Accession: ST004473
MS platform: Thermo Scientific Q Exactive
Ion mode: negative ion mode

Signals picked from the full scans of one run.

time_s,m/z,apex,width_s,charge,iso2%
152,501.416,3.1e5,5,1,-
152,539.252,2.7e5,2,-,-
152,267.091,1.5e5,3,-,-
152,402.294,1.1e5,6,-,-
152,448.328,1.1e5,4,-,-
152,252.884,1.1e5,3,-,-
152,479.338,1.1e5,3,-,-
152,585.510,1.0e5,4,-,-
152,127.004,9.9e4,3,-,-
152,374.014,9.3e4,3,-,-
152,793.578,9.0e4,3,-,-
152,132.923,3.6e4,6,-,-
152,467.244,3.1e5,5,1,-
152,457.226,2.8e5,3,-,-
152,436.246,2.0e5,5,-,-
152,395.284,1.7e5,7,-,-
152,100.986,1.3e5,6,-,-
152,401.310,1.0e5,3,-,-
152,374.478,7.6e4,3,-,-
152,168.981,3.7e4,6,-,-
153,73.029,3.8e5,6,-,-
153,431.337,3.5e5,8,1,-
153,137.987,1.4e5,5,-,-
153,119.947,1.4e5,17,-,-
153,240.059,1.3e5,10,-,-
153,315.075,1.2e5,6,-,-
153,309.174,1.2e5,8,-,-
153,122.024,1.1e5,4,-,-
153,343.286,5.6e4,5,-,-
154,404.302,3.3e5,9,1,-
154,722.599,2.5e5,4,-,-
154,415.307,2.0e5,9,-,-
154,312.172,1.5e5,8,-,-
154,775.631,1.4e5,4,-,-
154,373.261,3.4e5,8,-,-
154,257.240,3.2e5,3,-,-
154,715.610,2.8e5,4,1,-
154,182.825,2.6e5,5,-,-
154,421.309,1.9e5,6,1,-
154,156.991,1.3e5,3,-,-
154,224.028,1.3e5,7,-,-
154,340.203,8.7e4,6,-,-
154,225.025,7.1e4,7,-,-
154,100.856,7.0e4,9,-,-
154,467.256,6.2e4,4,-,-
154,302.170,5.6e4,3,-,-
155,100.737,3.6e5,8,-,-
155,400.306,2.7e5,6,-,-
155,747.599,1.9e5,4,-,-
155,669.163,1.8e5,4,-,-
155,394.270,1.0e5,4,-,-
155,100.869,7.5e4,7,-,-
155,104.458,5.8e4,8,-,-
155,163.896,4.0e5,7,-,-
155,269.249,2.0e5,9,-,-
155,184.823,1.4e5,6,-,-
155,237.150,1.3e5,8,-,-
155,250.019,6.7e4,8,-,-
155,94.083,6.1e4,7,-,-
156,297.244,3.6e5,7,-,-
156,109.041,2.5e5,3,-,-
156,421.227,2.2e5,15,-,-
156,361.065,2.1e5,7,-,-
156,267.090,1.8e5,3,-,-
156,164.035,1.8e5,12,-,-
156,97.450,1.6e5,8,-,-
156,133.992,1.5e5,7,-,-
156,719.568,1.3e5,3,-,-
156,430.196,1.0e5,3,-,-
156,687.578,3.9e5,7,1,-
156,372.275,3.6e5,7,-,-
156,659.547,2.9e5,7,1,-
156,180.827,1.7e5,3,-,-
156,192.049,1.4e5,4,-,-
156,763.520,1.3e5,3,-,-
156,496.239,1.3e5,8,-,-
156,451.306,1.2e5,6,-,-
156,266.151,6.2e4,7,-,-
156,253.144,5.5e4,10,-,-
157,271.228,1.9e5,4,-,-
157,78.941,1.7e5,3,-,-
157,333.091,1.6e5,4,-,-
157,84.009,1.2e5,7,-,-
157,255.363,3.5e5,4,1,-
157,413.197,3.4e5,7,-,-
157,298.943,3.1e5,5,-,-
157,470.243,2.7e5,13,-,-
157,214.108,2.5e5,5,-,-
157,449.173,2.2e5,6,-,-
157,407.257,2.0e5,2,-,-
157,127.004,1.3e5,3,-,-
157,743.474,1.2e5,3,-,-
157,512.268,1.1e5,3,-,-
157,443.223,1.1e5,8,-,-
157,199.007,1.0e5,3,-,-
157,524.270,5.5e4,6,-,-
157,95.976,4.8e4,6,-,-
158,111.020,1.8e5,51,-,-
158,96.960,1.7e5,9,-,-
158,371.281,1.5e5,6,-,-
